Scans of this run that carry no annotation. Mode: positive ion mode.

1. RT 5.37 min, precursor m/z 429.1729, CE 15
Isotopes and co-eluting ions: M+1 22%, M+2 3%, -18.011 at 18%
1. 100.110 | 143
2. 104.984 | 165
3. 108.080 | 187
4. 122.094 | 143
5. 130.078 | 236
6. 155.049 | 126
7. 156.892 | 121
8. 158.928 | 329
9. 166.081 | 170
10. 177.131 | 137
11. 180.099 | 395
12. 185.137 | 198
13. 188.025 | 230
14. 190.028 | 170
15. 196.913 | 165
16. 198.087 | 225
17. 200.077 | 131
18. 203.018 | 181
19. 217.133 | 126
20. 222.134 | 159
21. 235.127 | 126
22. 239.063 | 121
23. 248.110 | 313
24. 248.799 | 165
25. 253.142 | 1000
26. 253.189 | 143
27. 253.718 | 132
28. 254.145 | 357
29. 257.153 | 955
30. 275.098 | 159
31. 284.960 | 132
32. 302.059 | 236
33. 307.803 | 126
34. 329.812 | 137
35. 365.433 | 214
36. 387.062 | 137

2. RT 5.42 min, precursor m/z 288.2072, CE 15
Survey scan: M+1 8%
1. 105.037 | 316
2. 105.072 | 290
3. 110.103 | 316
4. 111.071 | 250
5. 125.095 | 224
6. 129.072 | 250
7. 130.978 | 382
8. 131.018 | 250
9. 132.983 | 303
10. 135.980 | 316
11. 139.043 | 434
12. 143.017 | 237
13. 143.084 | 392
14. 144.101 | 1000
15. 144.112 | 329
16. 145.107 | 724
17. 156.888 | 303
18. 173.031 | 329
19. 173.100 | 639
20. 173.104 | 587
21. 184.121 | 221
22. 186.911 | 211
23. 194.097 | 421
24. 201.006 | 276
25. 205.935 | 329
26. 206.993 | 303
27. 207.067 | 263
28. 208.992 | 250
29. 209.878 | 237
30. 227.095 | 211
31. 228.131 | 579
32. 228.888 | 316
33. 229.875 | 618
34. 244.133 | 329
35. 277.147 | 224
36. 288.208 | 526

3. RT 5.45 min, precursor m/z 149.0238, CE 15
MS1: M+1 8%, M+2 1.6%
1. 104.060 | 338
2. 105.032 | 1000
3. 116.911 | 264
4. 124.670 | 377

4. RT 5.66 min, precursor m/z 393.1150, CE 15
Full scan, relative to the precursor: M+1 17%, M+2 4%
1. 109.018 | 388
2. 116.063 | 388
3. 122.957 | 482
4. 124.001 | 471
5. 124.833 | 365
6. 129.882 | 647
7. 130.064 | 482
8. 132.855 | 529
9. 141.093 | 412
10. 147.998 | 412
11. 149.962 | 412
12. 154.180 | 729
13. 159.926 | 365
14. 171.195 | 518
15. 187.078 | 424
16. 190.902 | 435
17. 190.918 | 412
18. 196.895 | 529
19. 217.082 | 670
20. 256.089 | 459
21. 262.188 | 365
22. 263.077 | 434
23. 280.071 | 376
24. 298.781 | 835
25. 308.243 | 541
26. 312.972 | 412
27. 329.768 | 741
28. 342.056 | 659
29. 346.037 | 1000
30. 354.392 | 459
31. 356.231 | 577
32. 366.451 | 459
33. 369.006 | 941
34. 374.748 | 600
35. 385.086 | 635
36. 388.689 | 482

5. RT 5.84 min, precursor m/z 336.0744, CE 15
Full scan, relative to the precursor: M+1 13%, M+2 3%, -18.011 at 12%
1. 114.039 | 1000
2. 120.973 | 478
3. 122.973 | 194
4. 134.989 | 258
5. 144.997 | 206
6. 147.994 | 285
7. 148.970 | 174
8. 152.062 | 245
9. 153.063 | 323
10. 155.003 | 148
11. 156.091 | 239
12. 156.889 | 187
13. 160.039 | 291
14. 160.045 | 890
15. 164.027 | 155
16. 177.045 | 174
17. 187.006 | 194
18. 192.025 | 200
19. 197.997 | 181
20. 200.041 | 148
21. 200.112 | 148
22. 221.979 | 168
23. 227.142 | 258
24. 235.096 | 148
25. 238.078 | 368
26. 250.121 | 252
27. 251.107 | 484
28. 256.826 | 168
29. 262.072 | 368
30. 273.118 | 200
31. 277.332 | 264
32. 296.127 | 232
33. 304.072 | 232
34. 304.117 | 168
35. 322.112 | 187
36. 336.073 | 820

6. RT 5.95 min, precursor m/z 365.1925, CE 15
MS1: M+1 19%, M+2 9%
1. 112.024 | 80
2. 114.039 | 141
3. 123.081 | 1000
4. 124.088 | 78
5. 128.052 | 107
6. 130.087 | 436
7. 131.048 | 80
8. 147.114 | 83
9. 160.042 | 160
10. 160.047 | 144
11. 161.066 | 102
12. 163.042 | 85
13. 167.077 | 78
14. 171.086 | 302
15. 172.038 | 90
16. 174.058 | 83
17. 181.021 | 109
18. 190.047 | 90
19. 195.083 | 97
20. 195.117 | 85
21. 206.152 | 98
22. 206.158 | 114
23. 209.076 | 80
24. 219.089 | 219
25. 226.061 | 85
26. 229.141 | 109
27. 237.113 | 100
28. 238.835 | 80
29. 241.025 | 88
30. 245.122 | 114
31. 254.157 | 384
32. 272.172 | 92
33. 312.776 | 80
34. 317.190 | 170
35. 349.159 | 95
36. 365.196 | 185

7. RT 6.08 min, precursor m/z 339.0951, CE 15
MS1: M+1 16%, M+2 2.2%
1. 103.125 | 641
2. 108.869 | 594
3. 111.842 | 555
4. 114.039 | 508
5. 117.070 | 484
6. 119.088 | 328
7. 133.027 | 312
8. 133.175 | 375
9. 141.952 | 305
10. 147.993 | 477
11. 148.047 | 375
12. 152.932 | 289
13. 164.918 | 1000
14. 168.074 | 367
15. 170.866 | 305
16. 180.995 | 312
17. 183.171 | 320
18. 183.926 | 328
19. 188.009 | 297
20. 193.093 | 463
21. 193.098 | 334
22. 204.867 | 414
23. 206.051 | 328
24. 213.201 | 297
25. 214.075 | 289
26. 246.932 | 383
27. 252.053 | 289
28. 254.252 | 297
29. 257.096 | 289
30. 263.738 | 367
31. 267.323 | 305
32. 271.289 | 562
33. 277.828 | 359
34. 295.108 | 289
35. 307.066 | 469
36. 339.095 | 1000

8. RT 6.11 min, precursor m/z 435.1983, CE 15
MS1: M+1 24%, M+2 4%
1. 105.068 | 337
2. 111.081 | 314
3. 130.067 | 288
4. 159.116 | 281
5. 161.071 | 274
6. 167.053 | 260
7. 181.014 | 239
8. 183.120 | 505
9. 204.100 | 372
10. 213.896 | 253
11. 217.031 | 442
12. 229.139 | 281
13. 240.106 | 484
14. 257.053 | 239
15. 259.133 | 513
16. 261.148 | 534
17. 261.196 | 323
18. 282.248 | 253
19. 291.768 | 316
20. 297.220 | 351
21. 298.085 | 492
22. 298.090 | 239
23. 306.065 | 302
24. 311.142 | 562
25. 313.066 | 309
26. 315.048 | 309
27. 315.081 | 517
28. 315.089 | 494
29. 315.145 | 386
30. 325.069 | 856
31. 329.066 | 526
32. 341.112 | 267
33. 344.086 | 261
34. 359.110 | 1000
35. 404.228 | 246
36. 435.193 | 536

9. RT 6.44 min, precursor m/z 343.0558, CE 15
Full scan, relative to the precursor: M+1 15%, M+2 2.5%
1. 126.048 | 49
2. 138.045 | 155
3. 153.058 | 108
4. 155.060 | 42
5. 164.050 | 215
6. 165.057 | 299
7. 193.053 | 1000
8. 194.055 | 191
9. 221.047 | 696
10. 222.053 | 105
11. 307.368 | 81

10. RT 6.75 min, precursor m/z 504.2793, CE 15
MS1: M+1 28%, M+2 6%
1. 149.131 | 49
2. 328.251 | 45
3. 329.173 | 1000
4. 329.204 | 102
5. 329.211 | 102
6. 330.176 | 199
7. 330.208 | 96
8. 331.180 | 62
9. 486.269 | 54
10. 504.278 | 474

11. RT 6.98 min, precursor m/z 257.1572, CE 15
1. 105.069 | 726
2. 117.070 | 512
3. 119.019 | 333
4. 119.090 | 262
5. 120.975 | 274
6. 131.055 | 1000
7. 131.090 | 242
8. 136.932 | 271
9. 137.136 | 238
10. 147.059 | 225
11. 147.115 | 322
12. 149.093 | 277
13. 149.098 | 262
14. 150.098 | 214
15. 152.060 | 369
16. 159.078 | 239
17. 159.084 | 231
18. 161.086 | 274
19. 161.130 | 226
20. 161.992 | 381
21. 163.068 | 381
22. 172.858 | 214
23. 174.101 | 393
24. 174.863 | 238
25. 183.118 | 262
26. 184.127 | 344
27. 193.220 | 235
28. 201.163 | 214
29. 206.981 | 286
30. 210.129 | 226
31. 212.097 | 298
32. 217.123 | 322
33. 219.100 | 226
34. 229.081 | 226
35. 230.163 | 322
36. 245.133 | 262

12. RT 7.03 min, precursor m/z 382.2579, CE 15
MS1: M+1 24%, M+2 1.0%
1. 105.070 | 411
2. 106.074 | 467
3. 119.086 | 1000
4. 127.055 | 397
5. 135.080 | 289
6. 144.105 | 350
7. 147.026 | 489
8. 159.118 | 444
9. 160.044 | 300
10. 160.119 | 311
11. 169.984 | 300
12. 174.001 | 355
13. 177.020 | 333
14. 186.049 | 400
15. 193.121 | 522
16. 195.118 | 389
17. 203.110 | 344
18. 203.183 | 355
19. 206.108 | 355
20. 209.127 | 411
21. 211.120 | 711
22. 211.148 | 400
23. 213.126 | 400
24. 213.878 | 333
25. 220.116 | 333
26. 227.176 | 467
27. 235.104 | 622
28. 239.187 | 289
29. 245.149 | 333
30. 256.168 | 333
31. 263.184 | 311
32. 292.103 | 289
33. 340.337 | 444
34. 363.270 | 322
35. 367.204 | 444
36. 382.253 | 556

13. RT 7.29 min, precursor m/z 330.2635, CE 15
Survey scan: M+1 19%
1. 105.070 | 365
2. 107.054 | 635
3. 109.100 | 312
4. 111.044 | 524
5. 115.053 | 683
6. 118.064 | 332
7. 121.101 | 746
8. 137.029 | 313
9. 143.086 | 397
10. 155.068 | 312
11. 160.043 | 1000
12. 161.092 | 317
13. 171.115 | 683
14. 176.155 | 333
15. 178.995 | 349
16. 184.077 | 330
17. 194.083 | 381
18. 197.127 | 825
19. 200.830 | 571
20. 201.094 | 333
21. 217.891 | 381
22. 225.164 | 651
23. 227.880 | 349
24. 229.070 | 333
25. 232.829 | 714
26. 237.114 | 571
27. 237.130 | 476
28. 238.078 | 413
29. 242.081 | 413
30. 246.120 | 397
31. 257.096 | 428
32. 276.129 | 508
33. 287.069 | 381
34. 296.882 | 587
35. 311.062 | 349
36. 317.099 | 333

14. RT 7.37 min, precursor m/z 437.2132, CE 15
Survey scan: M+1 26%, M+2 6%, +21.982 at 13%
1. 104.992 | 642
2. 109.101 | 1000
3. 112.075 | 566
4. 121.102 | 1000
5. 130.079 | 565
6. 131.003 | 604
7. 131.051 | 490
8. 135.045 | 547
9. 139.111 | 679
10. 140.066 | 528
11. 154.076 | 623
12. 159.117 | 490
13. 165.094 | 736
14. 171.008 | 943
15. 179.134 | 698
16. 180.207 | 528
17. 186.106 | 490
18. 187.197 | 509
19. 199.026 | 566
20. 200.153 | 547
21. 201.051 | 679
22. 223.008 | 698
23. 234.076 | 623
24. 245.192 | 773
25. 250.048 | 547
26. 261.186 | 926
27. 276.106 | 698
28. 281.165 | 472
29. 291.908 | 623
30. 318.176 | 773
31. 362.246 | 585
32. 363.207 | 585
33. 375.107 | 887
34. 399.190 | 623
35. 401.232 | 528
36. 423.226 | 660

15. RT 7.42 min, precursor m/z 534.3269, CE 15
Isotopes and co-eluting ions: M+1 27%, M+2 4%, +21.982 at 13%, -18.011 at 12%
1. 105.091 | 242
2. 109.066 | 317
3. 131.083 | 263
4. 135.117 | 196
5. 139.035 | 189
6. 144.105 | 257
7. 155.084 | 302
8. 177.023 | 234
9. 204.956 | 234
10. 204.962 | 212
11. 207.144 | 234
12. 265.749 | 219
13. 272.941 | 204
14. 320.774 | 197
15. 323.268 | 219
16. 336.264 | 227
17. 341.242 | 227
18. 343.097 | 249
19. 344.231 | 197
20. 357.197 | 287
21. 358.292 | 287
22. 359.220 | 391
23. 359.258 | 340
24. 360.844 | 227
25. 361.242 | 650
26. 361.275 | 234
27. 369.196 | 219
28. 377.225 | 242
29. 460.336 | 204
30. 475.782 | 219
31. 481.225 | 317
32. 496.849 | 295
33. 507.262 | 197
34. 516.311 | 242
35. 530.686 | 257
36. 534.320 | 1000

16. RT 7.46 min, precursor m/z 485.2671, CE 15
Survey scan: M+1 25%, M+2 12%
1. 102.093 | 51
2. 103.039 | 45
3. 160.061 | 64
4. 162.112 | 1000
5. 163.119 | 56
6. 173.095 | 42
7. 177.223 | 68
8. 237.043 | 44
9. 324.162 | 81
10. 365.183 | 41
11. 420.501 | 68
12. 426.188 | 189
13. 426.201 | 116

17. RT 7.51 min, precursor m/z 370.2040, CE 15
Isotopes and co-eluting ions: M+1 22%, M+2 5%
1. 120.091 | 341
2. 124.086 | 364
3. 128.053 | 600
4. 129.056 | 273
5. 129.070 | 291
6. 134.959 | 291
7. 140.107 | 255
8. 146.958 | 509
9. 151.075 | 436
10. 155.985 | 273
11. 177.127 | 382
12. 179.140 | 455
13. 182.023 | 273
14. 190.008 | 309
15. 207.055 | 418
16. 210.042 | 309
17. 211.151 | 255
18. 218.852 | 400
19. 226.215 | 345
20. 247.130 | 400
21. 267.118 | 345
22. 271.117 | 545
23. 279.123 | 1000
24. 281.109 | 291
25. 290.700 | 345
26. 293.094 | 400
27. 298.201 | 618
28. 302.192 | 418
29. 310.185 | 436
30. 310.871 | 273
31. 329.209 | 255
32. 331.124 | 350
33. 331.130 | 702
34. 335.997 | 255
35. 361.015 | 273

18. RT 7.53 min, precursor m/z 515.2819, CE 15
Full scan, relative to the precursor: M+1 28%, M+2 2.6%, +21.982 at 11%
1. 124.841 | 51
2. 164.855 | 41
3. 242.722 | 45
4. 259.857 | 42
5. 321.238 | 54
6. 339.249 | 1000
7. 340.255 | 291
8. 341.253 | 50
9. 343.221 | 63
10. 343.230 | 41
11. 374.056 | 99
12. 424.017 | 50
13. 488.273 | 47
14. 495.282 | 46
15. 515.285 | 149

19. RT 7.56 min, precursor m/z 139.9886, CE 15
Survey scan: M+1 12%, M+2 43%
1. 114.456 | 1000

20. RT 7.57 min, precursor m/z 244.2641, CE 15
1. 102.944 | 448
2. 117.065 | 310
3. 124.089 | 1000
4. 129.067 | 293
5. 134.970 | 328
6. 135.982 | 362
7. 136.102 | 274
8. 149.095 | 293
9. 155.090 | 275
10. 156.887 | 689
11. 160.114 | 328
12. 166.097 | 259
13. 173.131 | 379
14. 190.163 | 500
15. 210.107 | 552
16. 229.084 | 345

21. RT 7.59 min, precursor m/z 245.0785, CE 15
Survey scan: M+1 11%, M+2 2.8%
1. 115.903 | 636
2. 116.958 | 523
3. 123.885 | 432
4. 127.056 | 705
5. 131.095 | 432
6. 132.904 | 659
7. 133.844 | 750
8. 139.157 | 818
9. 145.067 | 403
10. 147.980 | 659
11. 148.115 | 568
12. 151.099 | 447
13. 163.087 | 455
14. 166.825 | 545
15. 173.131 | 432
16. 183.147 | 477
17. 184.796 | 636
18. 184.813 | 1000
19. 186.997 | 523
20. 187.830 | 886
21. 188.051 | 477
22. 191.012 | 432
23. 194.061 | 432
24. 197.086 | 841
25. 198.246 | 773
26. 205.834 | 477
27. 210.777 | 932
28. 214.175 | 864
29. 215.144 | 477
30. 218.241 | 614
31. 226.152 | 636
32. 229.289 | 568
33. 232.799 | 795
34. 233.087 | 500
35. 237.993 | 682
36. 243.106 | 727

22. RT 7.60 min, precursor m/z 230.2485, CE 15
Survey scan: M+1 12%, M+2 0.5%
1. 115.054 | 181
2. 117.966 | 521
3. 119.083 | 160
4. 144.080 | 192
5. 149.094 | 234
6. 156.079 | 202
7. 175.946 | 189
8. 184.111 | 192
9. 212.236 | 1000
10. 215.860 | 179
11. 227.896 | 192

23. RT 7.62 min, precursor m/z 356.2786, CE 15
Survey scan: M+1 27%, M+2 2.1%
1. 121.011 | 381
2. 121.067 | 405
3. 135.118 | 333
4. 137.057 | 738
5. 139.987 | 548
6. 140.957 | 524
7. 141.070 | 452
8. 151.954 | 524
9. 161.133 | 401
10. 166.890 | 452
11. 193.022 | 524
12. 201.097 | 548
13. 202.031 | 357
14. 208.997 | 333
15. 209.049 | 571
16. 219.100 | 452
17. 241.052 | 452
18. 243.123 | 571
19. 245.192 | 929
20. 275.130 | 738
21. 283.118 | 452
22. 285.184 | 476
23. 292.739 | 1000
24. 316.006 | 690
25. 331.193 | 381

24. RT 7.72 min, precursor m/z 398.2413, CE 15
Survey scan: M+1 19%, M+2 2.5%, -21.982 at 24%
1. 398.241 | 1000

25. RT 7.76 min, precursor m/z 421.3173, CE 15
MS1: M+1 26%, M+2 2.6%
1. 126.001 | 528
2. 131.084 | 410
3. 149.131 | 717
4. 159.120 | 846
5. 166.978 | 795
6. 177.087 | 482
7. 186.132 | 513
8. 193.089 | 487
9. 203.101 | 487
10. 205.196 | 769
11. 207.005 | 359
12. 207.107 | 615
13. 211.825 | 359
14. 223.100 | 564
15. 229.090 | 410
16. 229.157 | 1000
17. 238.129 | 768
18. 279.976 | 359
19. 281.761 | 410
20. 298.775 | 487
21. 318.149 | 513
22. 320.124 | 410
23. 325.104 | 359
24. 327.107 | 385
25. 352.296 | 615
26. 377.274 | 539
27. 378.276 | 615
28. 408.104 | 795

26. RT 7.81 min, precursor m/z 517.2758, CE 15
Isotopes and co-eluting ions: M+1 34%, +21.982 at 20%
1. 112.079 | 44
2. 175.074 | 70
3. 182.099 | 49
4. 184.885 | 42
5. 199.005 | 65
6. 222.099 | 44
7. 229.060 | 65
8. 231.113 | 42
9. 257.103 | 53
10. 285.217 | 49
11. 302.838 | 53
12. 317.094 | 46
13. 341.246 | 1000
14. 341.895 | 68
15. 342.248 | 151
16. 343.215 | 103
17. 344.263 | 82
18. 351.201 | 44
19. 383.255 | 80
20. 420.815 | 46
21. 439.192 | 42
22. 443.188 | 40
23. 469.217 | 44
24. 478.332 | 68
25. 482.279 | 49
26. 517.273 | 137

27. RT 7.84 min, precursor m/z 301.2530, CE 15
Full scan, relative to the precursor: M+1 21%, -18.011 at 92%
1. 116.879 | 537
2. 121.099 | 681
3. 147.079 | 415
4. 149.098 | 415
5. 155.912 | 610
6. 187.074 | 488
7. 202.867 | 976
8. 207.120 | 585
9. 215.178 | 805
10. 230.147 | 683
11. 240.231 | 537
12. 241.123 | 634
13. 247.064 | 1000

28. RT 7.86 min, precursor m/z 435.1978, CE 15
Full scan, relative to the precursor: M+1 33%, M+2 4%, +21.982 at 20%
1. 105.980 | 364
2. 136.878 | 441
3. 139.969 | 390
4. 162.100 | 727
5. 171.076 | 468
6. 174.067 | 403
7. 179.089 | 364
8. 209.803 | 636
9. 210.062 | 480
10. 213.904 | 935
11. 214.104 | 532
12. 225.820 | 428
13. 242.149 | 506
14. 248.143 | 403
15. 255.717 | 818
16. 257.995 | 364
17. 259.165 | 1000
18. 264.097 | 597
19. 276.184 | 493
20. 279.153 | 584
21. 327.352 | 779
22. 327.763 | 416
23. 346.721 | 416
24. 349.108 | 468
25. 349.278 | 416
26. 353.070 | 364
27. 353.428 | 818
28. 356.089 | 844
29. 375.250 | 364
30. 381.927 | 506
31. 392.304 | 455
32. 397.142 | 390
33. 407.140 | 428
34. 418.337 | 636
35. 418.404 | 766
36. 423.032 | 559

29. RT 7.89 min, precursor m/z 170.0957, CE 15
1. 101.038 | 438
2. 138.781 | 1000
3. 140.393 | 594
4. 168.082 | 625
5. 170.099 | 719

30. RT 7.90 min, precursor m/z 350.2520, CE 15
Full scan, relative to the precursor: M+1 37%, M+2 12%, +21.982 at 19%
1. 115.094 | 740
2. 133.105 | 1000
3. 143.090 | 340
4. 144.089 | 300
5. 153.055 | 358
6. 154.066 | 460
7. 169.081 | 320
8. 171.118 | 540
9. 173.122 | 640
10. 177.020 | 300
11. 184.976 | 440
12. 188.111 | 440
13. 191.081 | 640
14. 205.170 | 360
15. 209.874 | 500
16. 218.850 | 420
17. 247.144 | 620
18. 257.799 | 280
19. 263.057 | 320
20. 275.092 | 340
21. 278.139 | 380
22. 309.069 | 300

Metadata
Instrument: Waters SYNAPT G2-S
